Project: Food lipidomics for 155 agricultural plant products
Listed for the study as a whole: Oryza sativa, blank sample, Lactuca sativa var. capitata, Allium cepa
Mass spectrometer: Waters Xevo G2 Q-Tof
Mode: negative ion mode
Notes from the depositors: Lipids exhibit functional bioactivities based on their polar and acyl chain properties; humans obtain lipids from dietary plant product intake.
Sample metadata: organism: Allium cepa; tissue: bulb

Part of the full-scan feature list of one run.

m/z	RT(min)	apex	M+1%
157.932	11.76	2.1e2	-
137.038	11.76	1.9e2	-
695.476	11.76	4.4e2	21
144.881	11.77	5.1e2	-
324.961	11.77	2.4e2	-
146.877	11.77	2.0e2	-
101.934	11.77	3.3e2	-
216.908	11.78	1.9e2	-
671.464	11.78	5.4e2	-
113.000	11.79	2.2e2	-
106.041	11.79	4.4e2	-
195.810	11.79	2.2e2	-
694.464	11.80	3.1e2	-
320.717	11.80	4.4e2	-
697.490	11.80	2.2e2	-
124.047	11.80	2.0e2	-
141.066	11.82	2.5e2	-
671.468	11.83	5.6e2	-
219.845	11.83	4.0e2	-
187.942	11.83	2.3e2	-
698.492	11.83	2.8e2	-
243.903	11.83	2.2e2	-
695.468	11.83	4.0e2	-
136.050	11.83	2.4e2	-
699.485	11.84	3.7e2	-
732.431	11.84	2.4e2	-
150.067	11.85	2.4e2	-
189.858	11.85	1.8e2	-
144.881	11.85	5.8e2	-
121.042	11.85	2.0e2	-
693.451	11.86	6.3e2	-
673.486	11.86	2.0e2	-
670.456	11.86	5.2e2	-
231.929	11.86	2.8e2	-
324.718	11.86	2.6e2	-
221.847	11.86	1.8e2	-
696.478	11.86	2.1e2	-
120.056	11.87	2.1e2	-
231.933	11.88	1.9e2	-
142.882	11.88	5.3e2	-
195.816	11.88	4.4e2	-
134.036	11.89	2.1e2	-
124.053	11.89	2.6e2	-
692.440	11.90	3.7e2	-
101.932	11.90	3.0e2	-
146.967	11.91	2.0e2	-
106.040	11.91	2.9e2	-
142.880	11.91	4.2e2	-
187.943	11.92	1.8e2	-
197.809	11.93	5.5e2	-
672.467	11.93	2.6e2	-
130.042	11.93	1.9e2	-
430.628	11.93	1.8e2	-
195.809	11.94	3.9e2	-
697.490	11.95	3.5e2	-
109.043	11.95	6.0e2	-
142.883	11.96	4.0e2	-
324.715	11.96	3.3e2	-
221.844	11.96	2.5e2	-
318.722	11.96	2.7e2	-
187.945	11.96	2.6e2	-
732.449	11.96	2.5e2	-
320.718	11.96	3.7e2	-
159.978	11.96	1.9e2	-
134.035	11.96	1.8e2	-
127.053	11.97	3.1e2	-
144.883	11.98	3.5e2	-
182.838	11.98	2.9e2	-
113.002	11.98	3.7e2	-
691.441	11.99	4.6e2	-
199.805	12.00	2.2e2	-
671.467	12.00	6.2e2	-
670.456	12.00	5.0e2	-
123.057	12.01	5.0e2	-
320.721	12.01	4.1e2	-
195.812	12.01	2.9e2	-
692.445	12.01	2.2e2	-
485.284	12.03	2.9e2	-
219.844	12.03	4.5e2	-
318.715	12.03	1.8e2	-
729.399	12.03	2.9e2	-
136.053	12.03	2.5e2	-
148.049	12.03	2.1e2	-
187.941	12.05	3.0e2	-
727.413	12.05	1.8e2	-
201.956	12.05	3.0e2	-
670.456	12.06	4.5e2	-
142.881	12.07	4.1e2	-
324.714	12.07	3.8e2	-
221.844	12.07	2.4e2	-
693.459	12.07	2.3e2	-
159.978	12.07	2.2e2	-
696.481	12.08	3.0e2	-
119.945	12.08	2.8e2	-
672.476	12.08	5.4e2	-
197.814	12.08	2.4e2	-
693.442	12.09	5.0e2	-
670.445	12.09	3.8e2	-
671.463	12.09	6.3e2	-
187.947	12.09	1.8e2	-
231.930	12.10	2.1e2	-
697.485	12.10	6.4e2	-
137.032	12.10	2.0e2	-
695.465	12.11	5.1e2	-
219.957	12.11	2.1e2	-
219.850	12.11	6.6e2	-
106.042	12.11	2.5e2	-
101.934	12.11	2.1e2	-
127.051	12.12	3.1e2	-
137.007	12.13	2.1e2	-
146.880	12.14	2.4e2	-
221.839	12.14	2.4e2	-
219.845	12.15	4.1e2	-
195.809	12.15	3.7e2	-
320.715	12.15	4.0e2	-
691.440	12.16	3.7e2	-
146.964	12.16	2.6e2	-
672.464	12.16	3.8e2	-
485.285	12.16	1.9e2	-
150.068	12.16	1.9e2	-
324.712	12.17	5.2e2	-
695.471	12.17	3.0e2	-
197.808	12.18	4.2e2	-
113.000	12.18	1.8e2	-
221.843	12.18	2.6e2	-
769.425	12.18	1.8e2	-
142.883	12.19	6.5e2	-
144.879	12.20	1.8e2	-
137.012	12.20	1.9e2	-
195.814	12.21	3.3e2	-
123.055	12.21	2.8e2	-
127.052	12.22	6.1e2	-
146.965	12.22	2.7e2	-
195.810	12.22	3.2e2	-
134.037	12.22	1.9e2	-
113.000	12.22	3.1e2	-
673.481	12.23	3.8e2	-
139.054	12.23	1.8e2	-
257.820	12.23	1.9e2	-
670.465	12.24	6.0e2	-
697.482	12.24	2.7e2	-
286.754	12.24	1.8e2	-
694.445	12.25	4.7e2	-
144.883	12.25	4.5e2	-
142.883	12.25	3.3e2	-
692.434	12.25	2.6e2	-
136.056	12.26	2.2e2	-
182.832	12.26	2.2e2	-
691.432	12.27	4.7e2	-
693.454	12.27	3.0e2	-
430.624	12.27	5.0e2	-
672.479	12.27	2.7e2	-
106.041	12.27	2.1e2	-
157.930	12.27	2.1e2	-
485.288	12.28	2.6e2	-
136.052	12.29	2.2e2	-
691.444	12.30	4.0e2	-
112.999	12.30	3.4e2	-
187.943	12.31	3.4e2	-
789.397	12.32	2.2e2	-
195.812	12.32	2.1e2	-
485.290	12.32	1.9e2	-
737.438	12.32	1.8e2	-
322.713	12.33	5.6e2	-
324.715	12.33	2.9e2	-
134.037	12.33	2.2e2	-
226.900	12.33	2.7e2	-
182.835	12.33	2.0e2	-
221.840	12.34	2.4e2	-
754.445	12.34	2.0e2	-
219.850	12.35	4.0e2	-
256.870	12.35	2.0e2	-
279.922	12.35	3.0e2	-
134.025	12.35	2.7e2	-
324.710	12.35	2.5e2	-
324.968	12.35	2.1e2	-
130.041	12.35	1.8e2	-
754.433	12.35	2.0e2	-
428.627	12.36	1.8e2	-
146.962	12.37	1.9e2	-
197.813	12.37	3.0e2	-
101.934	12.37	2.0e2	-
320.719	12.38	4.2e2	-
692.437	12.38	2.9e2	-
697.465	12.39	6.6e2	-
221.840	12.40	1.8e2	-
696.486	12.40	5.2e2	-
693.450	12.41	5.6e2	-
127.049	12.41	3.9e2	-
142.886	12.41	3.0e2	-
187.942	12.41	2.1e2	-
199.807	12.41	1.9e2	-
219.846	12.41	5.2e2	-
695.495	12.42	2.5e2	-
148.052	12.42	3.5e2	-
320.719	12.42	4.8e2	-
106.042	12.43	3.4e2	-
146.967	12.43	3.1e2	-
691.439	12.43	6.7e2	-
142.882	12.43	3.1e2	-
672.480	12.43	2.6e2	-
695.459	12.44	2.8e2	-
127.055	12.44	2.6e2	-
162.841	12.44	2.3e2	-
136.051	12.44	2.0e2	-
124.056	12.44	4.1e2	-
199.807	12.44	1.8e2	-
107.026	12.44	1.8e2	-
200.861	12.45	3.0e2	-
485.288	12.45	2.1e2	-
160.845	12.45	3.1e2	-
789.412	12.45	1.8e2	-
134.893	12.46	2.1e2	-
195.811	12.47	5.1e2	-
112.996	12.47	2.0e2	-
123.055	12.48	2.2e2	-
322.717	12.49	5.3e2	-
324.714	12.49	3.0e2	-
696.472	12.49	1.8e2	-
124.048	12.50	2.3e2	-
197.810	12.50	3.4e2	-
136.051	12.50	2.0e2	-
692.440	12.53	3.6e2	-
673.484	12.53	2.1e2	-
130.042	12.53	2.0e2	-
201.799	12.53	1.8e2	-
124.053	12.53	2.0e2	-
137.033	12.54	2.1e2	-
697.479	12.54	3.5e2	-
320.714	12.55	5.8e2	-
197.806	12.56	3.4e2	-
694.452	12.56	2.3e2	-
697.491	12.56	3.9e2	-
432.630	12.56	2.3e2	-
146.963	12.56	2.2e2	-
106.041	12.57	2.3e2	-
692.427	12.57	1.9e2	-
231.932	12.57	3.3e2	-
187.946	12.57	2.7e2	-
110.037	12.57	2.2e2	-
146.967	12.58	3.5e2	-
767.427	12.58	3.4e2	-
148.056	12.58	2.1e2	-
134.038	12.58	5.3e2	-
123.054	12.60	2.7e2	-
112.999	12.60	2.3e2	-
159.978	12.60	2.3e2	-
142.882	12.61	3.2e2	-
139.011	12.61	3.0e2	-
219.845	12.61	2.3e2	-
697.472	12.62	3.7e2	-
158.902	12.62	3.5e2	-
127.051	12.62	3.2e2	-
699.495	12.62	2.0e2	-
691.427	12.63	4.0e2	-
670.460	12.64	5.1e2	-
216.909	12.64	1.8e2	-
322.712	12.64	5.5e2	-
139.054	12.64	2.9e2	-
324.722	12.64	2.7e2	-
195.813	12.65	2.5e2	-
109.038	12.65	5.1e2	-
123.060	12.65	2.4e2	-
695.470	12.66	6.5e2	-
100.931	12.66	5.2e2	-
324.713	12.66	2.9e2	-
226.898	12.66	2.6e2	-
134.895	12.66	2.5e2	-
770.411	12.67	2.2e2	-
146.970	12.67	1.8e2	-
255.826	12.68	1.9e2	-
320.718	12.69	5.3e2	-
187.944	12.69	2.3e2	-
124.055	12.69	2.3e2	-
123.056	12.69	2.1e2	-
148.053	12.69	2.8e2	-
221.845	12.69	2.5e2	-
699.495	12.69	2.1e2	-
144.881	12.70	4.9e2	-
789.401	12.70	2.1e2	-
101.933	12.70	5.8e2	-
107.024	12.70	2.9e2	-
146.967	12.70	2.9e2	-
698.491	12.70	1.8e2	-
197.808	12.71	2.2e2	-
672.473	12.71	6.2e2	-
169.876	12.71	1.9e2	-
322.718	12.72	4.9e2	-
674.483	12.73	2.2e2	-
102.935	12.74	4.0e2	-
106.040	12.74	3.2e2	-
673.488	12.74	2.8e2	-
100.934	12.74	6.7e2	-
320.714	12.74	6.3e2	-
142.882	12.74	3.2e2	-
124.053	12.74	3.1e2	-
127.051	12.74	1.9e2	-
430.626	12.75	1.8e2	-
324.716	12.75	4.1e2	-
697.478	12.75	3.9e2	-
197.804	12.75	2.2e2	-
698.493	12.75	2.0e2	-
737.443	12.76	3.1e2	-
221.844	12.76	4.1e2	-
146.967	12.76	3.1e2	-
694.453	12.76	4.9e2	-
322.715	12.77	6.4e2	-
182.838	12.77	2.7e2	-
134.036	12.77	2.2e2	-
219.844	12.77	5.6e2	-
318.716	12.78	4.2e2	-
174.957	12.78	2.6e2	-
123.055	12.78	2.5e2	-
692.438	12.78	3.7e2	-
216.909	12.78	2.6e2	-
257.823	12.79	3.8e2	-
180.909	12.80	2.6e2	-
174.952	12.80	2.1e2	-
146.940	12.81	6.6e2	-
673.477	12.82	3.2e2	-
189.858	12.83	2.3e2	-
697.481	12.84	4.1e2	50
130.039	12.84	1.8e2	-
322.717	12.84	6.1e2	-
261.902	12.84	1.8e2	-
695.465	12.85	5.9e2	-
219.848	12.85	4.4e2	-
324.715	12.85	3.0e2	-
146.965	12.85	2.9e2	-
696.478	12.85	1.9e2	-
672.461	12.86	3.9e2	-
144.881	12.86	2.7e2	-
164.836	12.86	2.3e2	-
148.051	12.87	1.9e2	-
124.056	12.87	1.9e2	-
187.862	12.89	3.4e2	-
226.900	12.89	2.0e2	-
182.836	12.89	1.8e2	-
160.843	12.89	4.0e2	-
188.972	12.90	3.1e2	-
692.454	12.90	3.4e2	-
130.968	12.90	1.8e2	-
672.475	12.91	4.0e2	58
113.000	12.91	2.9e2	-
146.962	12.91	1.8e2	-
320.717	12.91	5.7e2	-
692.442	12.91	3.2e2	-
318.719	12.92	3.1e2	-
219.844	12.93	4.5e2	-
180.920	12.93	4.2e2	-
100.931	12.93	2.1e2	-
162.839	12.93	5.0e2	-
694.463	12.94	3.0e2	-
124.055	12.94	2.3e2	-
219.848	12.96	2.8e2	-
189.006	12.96	2.7e2	-
142.881	12.96	3.6e2	-
231.935	12.97	1.8e2	-
304.916	12.97	5.1e2	-
203.938	12.97	3.4e2	-
188.967	12.97	2.2e2	-
210.949	12.97	3.2e2	-
190.924	12.97	2.9e2	-
123.055	12.97	1.9e2	-
671.467	12.99	5.4e2	-
187.860	12.99	4.6e2	-
693.441	12.99	3.8e2	-
182.838	12.99	2.9e2	-
132.866	12.99	1.8e2	-
162.839	12.99	6.6e2	-
160.841	12.99	3.3e2	-
180.899	12.99	2.4e2	-
691.434	13.00	4.4e2	-
146.934	13.01	4.5e2	-
106.039	13.01	3.6e2	-
226.899	13.01	3.5e2	-
221.845	13.01	2.2e2	-
320.719	13.02	5.2e2	-
144.882	13.02	2.4e2	-
146.960	13.02	4.1e2	-
324.707	13.02	3.5e2	-
672.463	13.03	2.2e2	-
170.873	13.04	2.0e2	-
304.913	13.04	4.6e2	-
671.467	13.05	5.5e2	-
134.867	13.06	3.5e2	-
221.841	13.07	4.8e2	-
670.451	13.07	3.1e2	-
324.709	13.07	2.5e2	-
219.847	13.07	5.3e2	-
182.917	13.08	5.9e2	-
695.456	13.08	2.5e2	-
160.843	13.09	4.1e2	-
278.741	13.10	3.0e2	-
144.879	13.10	3.9e2	-
130.962	13.10	2.0e2	-
320.715	13.11	6.0e2	-
188.972	13.11	2.7e2	-
164.838	13.11	2.1e2	-
695.472	13.12	3.7e2	-
